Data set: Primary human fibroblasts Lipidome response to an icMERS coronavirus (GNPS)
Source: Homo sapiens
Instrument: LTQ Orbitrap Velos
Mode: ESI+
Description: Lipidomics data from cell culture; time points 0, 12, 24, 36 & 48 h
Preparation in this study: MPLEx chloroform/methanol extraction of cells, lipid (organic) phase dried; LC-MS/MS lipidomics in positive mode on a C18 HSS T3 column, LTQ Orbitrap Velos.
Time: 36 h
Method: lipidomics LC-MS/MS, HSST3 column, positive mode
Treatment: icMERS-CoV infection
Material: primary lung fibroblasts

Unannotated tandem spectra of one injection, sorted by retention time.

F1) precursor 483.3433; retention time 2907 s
'267.316': 136
'329.361': 297
'343.310': 244
'365.378': 85
'423.463': 449
'425.436': 106
'447.510': 121
'451.502': 89
'464.535': 381
'465.538': 999
'466.495': 882
'475.012': 262

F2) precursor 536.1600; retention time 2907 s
'149.044': 585
'167.055': 183
'221.083': 106
'223.063': 82
'225.042': 84
'239.094': 73
'281.050': 541
'299.061': 999
'326.965': 67
'341.017': 66
'344.975': 315
'359.027': 132
'415.035': 173

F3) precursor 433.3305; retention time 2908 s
'98.984': 999
'123.116': 43
'149.023': 64
'208.952': 141
'210.949': 180

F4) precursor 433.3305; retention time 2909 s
'85.118': 197
'98.997': 109
'127.083': 469
'141.068': 463
'149.014': 198
'209.028': 67
'210.922': 60
'275.086': 999
'289.066': 836
'293.130': 250
'307.204': 274
'319.032': 177
'320.891': 948
'322.918': 764
'345.243': 68
'373.315': 47
'375.400': 81
'377.309': 75
'387.433': 82
'397.431': 59
'415.401': 652
'416.370': 173

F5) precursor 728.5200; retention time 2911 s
'184.041': 999
'184.786': 42
'544.549': 81
'667.660': 65
'668.598': 733
'669.586': 324

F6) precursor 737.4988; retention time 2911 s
'184.073': 999
'185.076': 147
'311.293': 42
'596.473': 230

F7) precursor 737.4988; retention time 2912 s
'184.058': 88
'595.572': 81
'596.581': 999
'719.637': 46

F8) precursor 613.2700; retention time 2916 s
'239.246': 196
'327.332': 999
'340.039': 120
'341.277': 69
'355.187': 136
'356.153': 279
'357.098': 336
'358.133': 376
'580.319': 53
'594.736': 118
'596.148': 907

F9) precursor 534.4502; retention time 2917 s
'275.308': 49
'347.335': 78
'348.343': 61
'393.461': 64
'452.519': 43
'461.456': 44
'476.551': 113
'477.554': 41
'479.384': 59
'487.750': 137
'502.695': 120
'515.008': 41
'515.897': 79
'516.606': 999
'517.530': 335
'518.739': 54

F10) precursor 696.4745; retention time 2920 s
'137.096': 77
'184.073': 159
'193.158': 133
'221.152': 563
'222.155': 317
'227.198': 80
'307.108': 143
'308.111': 93
'309.277': 77
'311.295': 178
'363.170': 999
'364.174': 834
'403.206': 81
'419.232': 338
'420.236': 448
'476.298': 77
'480.240': 82
'500.262': 90
'527.256': 242
'528.256': 804
'536.298': 167
'537.310': 95
'556.325': 98
'583.317': 132
'584.318': 625
'592.359': 218
'640.383': 313
'648.423': 122

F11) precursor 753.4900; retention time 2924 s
'146.981': 942
'147.985': 46
'184.073': 195
'547.470': 67
'548.473': 385
'569.452': 205
'570.455': 999
'693.440': 65
'694.447': 552

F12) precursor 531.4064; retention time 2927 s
'111.102': 63
'273.220': 432
'291.194': 311
'345.222': 999
'345.925': 48
'475.322': 60
'513.422': 654

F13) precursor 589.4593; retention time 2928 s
'135.156': 45
'251.242': 124
'265.304': 115
'319.380': 87
'339.411': 205
'377.420': 45
'402.399': 44
'419.367': 50
'421.371': 51
'459.288': 122
'469.498': 65
'489.471': 55
'501.493': 67
'505.498': 71
'513.440': 76
'515.589': 161
'529.629': 121
'531.418': 633
'533.574': 91
'544.544': 44
'545.523': 63
'547.619': 44
'553.539': 152
'554.625': 47
'557.493': 157
'570.625': 199
'571.613': 999
'572.535': 183

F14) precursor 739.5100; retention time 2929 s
'155.010': 80
'184.073': 999
'185.076': 151
'211.036': 59
'556.437': 53
'598.486': 60
'624.390': 46
'680.438': 61
'739.520': 247

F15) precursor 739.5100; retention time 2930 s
'184.123': 248
'185.129': 40
'265.327': 56
'556.578': 80
'598.620': 365
'603.672': 104
'607.598': 60
'645.773': 42
'679.536': 424
'680.554': 999
'681.545': 71
'683.810': 48
'695.610': 44
'721.717': 206

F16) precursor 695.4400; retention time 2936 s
'137.096': 55
'146.981': 50
'184.072': 595
'185.076': 186
'186.077': 118
'193.158': 114
'221.152': 718
'227.199': 73
'228.203': 73
'229.206': 40
'255.231': 79
'256.234': 87
'257.238': 46
'281.245': 49
'307.108': 70
'363.170': 999
'419.233': 715
'475.297': 177
'499.260': 66
'527.253': 293
'535.294': 74
'555.321': 142
'583.316': 418
'591.356': 124
'611.382': 69
'639.377': 310
'647.419': 107
'695.442': 113

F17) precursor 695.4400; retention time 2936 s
'363.170': 66
'419.247': 238
'475.297': 241
'565.426': 48
'570.588': 47
'583.392': 80
'621.473': 71
'639.447': 829
'647.498': 999
'677.549': 96

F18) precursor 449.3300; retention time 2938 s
'141.160': 405
'142.092': 509
'149.097': 69
'151.078': 54
'155.081': 50
'165.210': 69
'289.089': 404
'290.186': 773
'291.250': 999
'308.131': 357
'309.295': 273
'323.363': 41
'335.395': 49
'337.391': 73
'341.100': 60
'389.355': 102
'391.481': 288
'392.366': 80
'413.401': 79
'414.319': 42
'417.683': 53
'432.345': 99
'433.235': 100

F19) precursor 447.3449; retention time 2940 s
'85.068': 116
'99.059': 118
'141.077': 573
'149.029': 66
'289.106': 999
'307.211': 269

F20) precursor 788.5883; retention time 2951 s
'184.043': 166
'601.679': 63
'602.627': 140
'603.689': 999
'604.526': 50
'647.631': 364
'703.602': 259
'728.648': 64
'729.616': 205
'730.705': 351
'770.773': 201
'771.701': 160

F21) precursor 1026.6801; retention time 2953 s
'227.260': 137
'228.228': 42
'255.258': 68
'256.256': 47
'283.275': 87
'420.439': 41
'518.204': 54
'520.595': 49
'521.589': 117
'522.713': 66
'687.317': 43
'698.578': 50
'730.584': 64
'770.563': 58
'851.680': 42
'864.898': 101
'876.720': 116
'882.734': 60
'898.903': 115
'926.818': 80
'941.718': 169
'979.387': 50
'991.090': 53
'994.913': 76
'1008.809': 999
'1009.706': 406
'1018.160': 57

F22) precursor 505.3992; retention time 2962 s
'255.203': 52
'282.135': 46
'283.166': 53
'417.213': 79
'445.533': 107
'447.498': 79
'449.466': 51
'459.280': 52
'469.567': 91
'473.695': 81
'475.470': 54
'487.505': 999
'488.577': 79
'497.108': 111

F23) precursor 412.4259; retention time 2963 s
'301.188': 122
'367.430': 67
'394.428': 999
'395.370': 131

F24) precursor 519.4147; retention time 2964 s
'327.388': 48
'431.403': 41
'432.520': 63
'459.489': 108
'461.531': 48
'473.574': 59
'501.488': 999
'502.490': 89
'503.265': 84

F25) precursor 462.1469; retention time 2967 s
'109.100': 64
'136.089': 45
'137.131': 63
'149.045': 221
'150.043': 91
'167.055': 76
'174.115': 42
'220.268': 45
'225.040': 49
'325.982': 66
'341.015': 182
'342.017': 455
'350.828': 45
'355.373': 168
'359.027': 320
'360.028': 999
'370.677': 44
'430.088': 333

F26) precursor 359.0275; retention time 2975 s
'91.052': 682
'92.090': 655
'106.888': 729
'298.168': 715
'324.991': 837
'341.004': 999

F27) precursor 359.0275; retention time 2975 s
'113.056': 76
'135.127': 41
'174.164': 42
'177.144': 80
'178.008': 47
'189.157': 69
'191.232': 167
'211.225': 49
'249.267': 59
'255.236': 81
'269.186': 79
'271.283': 58
'282.977': 58
'296.315': 61
'299.267': 54
'323.279': 45
'340.350': 217
'341.263': 999
'342.296': 169
'343.093': 95

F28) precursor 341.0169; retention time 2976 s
'91.057': 22
'324.986': 355
'325.986': 248
'341.017': 999

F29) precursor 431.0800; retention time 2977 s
'98.984': 77
'149.044': 225
'151.041': 90
'167.055': 67
'201.126': 113
'202.130': 105
'341.016': 95
'342.018': 50
'343.014': 455
'359.027': 167
'360.028': 136
'361.025': 999
'431.085': 134

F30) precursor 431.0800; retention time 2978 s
'341.187': 249
'342.176': 405
'343.095': 999
'343.750': 82
'361.089': 42

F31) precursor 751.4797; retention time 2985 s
'610.591': 101
'647.541': 192
'705.539': 999

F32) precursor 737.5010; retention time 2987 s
'146.981': 116
'184.073': 829
'185.076': 122
'341.001': 53
'352.887': 46
'429.994': 42
'549.315': 53
'553.744': 43
'554.488': 999
'605.372': 115
'639.438': 117
'661.436': 164
'678.481': 302

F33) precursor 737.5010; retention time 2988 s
'184.114': 60
'551.602': 58
'552.614': 274
'554.610': 47
'595.689': 63
'596.653': 139
'639.532': 154
'647.653': 58
'661.573': 57
'677.589': 126
'678.612': 999
'679.639': 658
'718.838': 47
'719.763': 297
'720.677': 78

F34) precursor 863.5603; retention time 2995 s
'577.645': 87
'603.602': 95
'677.740': 55
'678.781': 174
'778.650': 999
'803.821': 76
'831.738': 198
'845.754': 212

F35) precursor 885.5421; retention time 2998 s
'283.066': 999
'603.637': 474
'625.646': 650
'643.649': 92

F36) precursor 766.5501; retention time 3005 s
'184.080': 140
'375.307': 51
'579.737': 49
'581.602': 40
'623.692': 47
'625.624': 999
'679.507': 539
'707.659': 95
'748.794': 197
'749.644': 425

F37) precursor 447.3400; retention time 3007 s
'149.023': 999
'149.044': 172
'151.041': 50
'167.055': 48
'341.018': 62
'343.015': 252
'359.027': 102
'360.029': 103
'361.025': 666
'431.086': 45

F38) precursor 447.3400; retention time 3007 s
'85.091': 59
'99.084': 76
'141.051': 516
'289.075': 740
'307.159': 190
'431.101': 999
'431.737': 49

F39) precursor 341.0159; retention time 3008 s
'95.069': 175
'109.085': 162
'111.148': 126
'123.131': 147
'125.150': 70
'137.068': 135
'139.164': 63
'151.137': 88
'165.200': 67
'215.265': 80
'239.247': 65
'249.278': 159
'253.292': 45
'265.296': 122
'267.177': 416
'285.334': 750
'299.344': 78
'305.302': 146
'323.360': 652
'324.258': 96
'325.063': 999
'326.107': 252

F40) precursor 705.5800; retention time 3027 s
'184.020': 999
'184.997': 273
'186.009': 85
'686.671': 58
'687.671': 146

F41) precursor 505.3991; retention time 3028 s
'283.110': 137
'319.252': 43
'343.054': 52
'375.444': 48
'403.471': 57
'417.136': 50
'423.451': 49
'428.451': 60
'431.474': 161
'445.473': 81
'469.471': 66
'470.379': 42
'477.314': 41
'487.597': 999
'488.378': 227
'497.071': 44

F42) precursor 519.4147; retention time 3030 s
'123.112': 45
'281.146': 65
'309.154': 45
'373.431': 42
'393.390': 43
'445.228': 49
'461.425': 141
'463.436': 87
'473.553': 46
'483.526': 108
'487.698': 64
'501.497': 999
'502.459': 122
'503.232': 117

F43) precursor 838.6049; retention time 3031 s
'651.752': 57
'652.722': 118
'653.665': 999
'697.655': 224
'780.623': 45
'820.698': 76

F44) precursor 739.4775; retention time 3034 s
'119.085': 42
'184.072': 999
'185.076': 114
'203.177': 48
'311.256': 193
'312.260': 147
'340.320': 145
'598.488': 401
'647.417': 74

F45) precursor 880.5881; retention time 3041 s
'183.992': 592
'309.364': 41
'462.518': 41
'475.318': 43
'483.498': 45
'493.416': 48
'579.634': 78
'583.773': 66
'623.570': 65
'624.414': 70
'625.578': 999
'630.529': 60
'697.672': 49
'748.860': 45
'820.285': 90
'821.603': 197
'822.836': 75
'827.811': 45
'845.882': 45
'848.745': 121
'850.449': 42
'862.708': 337
'863.421': 55

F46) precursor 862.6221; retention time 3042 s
'520.608': 414
'538.638': 104
'677.674': 60
'731.731': 75
'844.792': 999
'845.627': 43

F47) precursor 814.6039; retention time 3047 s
'184.187': 50
'627.673': 390
'628.711': 173
'629.670': 999
'630.429': 72
'673.622': 169
'716.711': 48
'754.789': 52
'755.593': 183
'756.764': 101
'796.733': 185
'797.781': 55

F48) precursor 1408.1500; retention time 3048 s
'703.722': 656
'704.726': 999
'705.698': 418
'886.810': 379
'887.824': 723
'888.768': 349

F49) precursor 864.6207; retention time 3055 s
'184.039': 88
'255.137': 55
'309.365': 73
'506.230': 40
'520.525': 163
'521.864': 116
'522.648': 144
'539.588': 84
'540.734': 110
'541.503': 46
'609.689': 60
'651.685': 75
'679.642': 630
'702.826': 49
'705.737': 41
'719.725': 59
'752.656': 53
'804.659': 90
'806.151': 106
'806.769': 223
'817.085': 43
'829.790': 72
'846.724': 999
'847.698': 187

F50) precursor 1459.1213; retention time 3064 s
'703.692': 522
'704.659': 383
'718.727': 42
'730.783': 65
'756.664': 899
'757.680': 631
'770.723': 99
'771.680': 62
'939.767': 999
'940.796': 847

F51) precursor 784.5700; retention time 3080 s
'184.064': 999
'185.035': 212
'186.031': 45
'207.951': 114
'577.623': 107
'599.614': 51
'686.652': 105
'697.601': 133
